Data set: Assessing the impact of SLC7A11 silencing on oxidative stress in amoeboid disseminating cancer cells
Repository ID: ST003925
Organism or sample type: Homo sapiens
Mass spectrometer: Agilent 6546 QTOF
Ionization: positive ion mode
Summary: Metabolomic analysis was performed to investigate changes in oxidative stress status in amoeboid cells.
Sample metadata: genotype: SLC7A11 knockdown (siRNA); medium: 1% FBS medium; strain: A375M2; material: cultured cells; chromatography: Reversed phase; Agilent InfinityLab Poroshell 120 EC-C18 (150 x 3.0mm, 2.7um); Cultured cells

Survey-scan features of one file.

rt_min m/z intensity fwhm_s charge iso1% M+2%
4.22 486.959 1.8e4 8 1 16 13
4.22 140.001 1.5e4 5 - - -
4.22 470.994 1.5e4 8 1 15 -
4.22 402.080 1.5e4 4 - - -
4.22 539.077 1.5e4 6 1 24 -
4.22 449.008 1.5e4 4 1 23 40
4.22 492.977 1.3e4 7 - - -
4.22 121.991 1.2e4 5 - - -
4.22 241.117 1.2e4 6 - - -
4.22 567.075 1.1e4 6 - - -
4.22 311.006 1.0e4 7 - - -
4.22 413.049 9.1e3 4 - - -
4.22 545.092 8.8e3 5 - - -
4.22 514.958 7.5e3 8 - - -
4.22 327.981 6.8e3 6 - - -
4.22 116.070 6.8e3 8 - - -
4.22 160.981 6.7e3 4 - - -
4.22 411.030 6.3e3 7 - - -
4.22 178.016 5.9e3 8 - - -
4.22 737.020 5.9e3 5 - - -
4.22 519.923 5.3e3 4 - - -
4.22 668.937 5.2e3 9 - - -
4.22 304.987 4.7e3 11 - - -
4.22 281.088 4.6e3 5 - - -
4.22 502.932 4.5e3 4 - - -
4.24 259.073 1.0e4 10 - - -
4.24 174.013 9.5e3 4 - - -
4.24 127.086 8.4e3 10 - - -
4.24 640.941 7.7e3 9 - - -
4.24 508.943 7.6e3 10 - - -
4.24 502.926 7.1e3 7 - - -
4.24 715.038 6.9e3 7 - - -
4.24 257.056 6.8e3 5 - - -
4.24 281.988 6.6e3 6 - - -
4.24 662.920 6.5e3 10 - - -
4.24 501.130 6.3e3 6 - - -
4.24 365.940 5.6e3 4 - - -
4.24 427.031 5.0e3 8 - - -
4.26 289.026 1.2e4 12 - - -
4.26 213.068 1.2e4 10 - - -
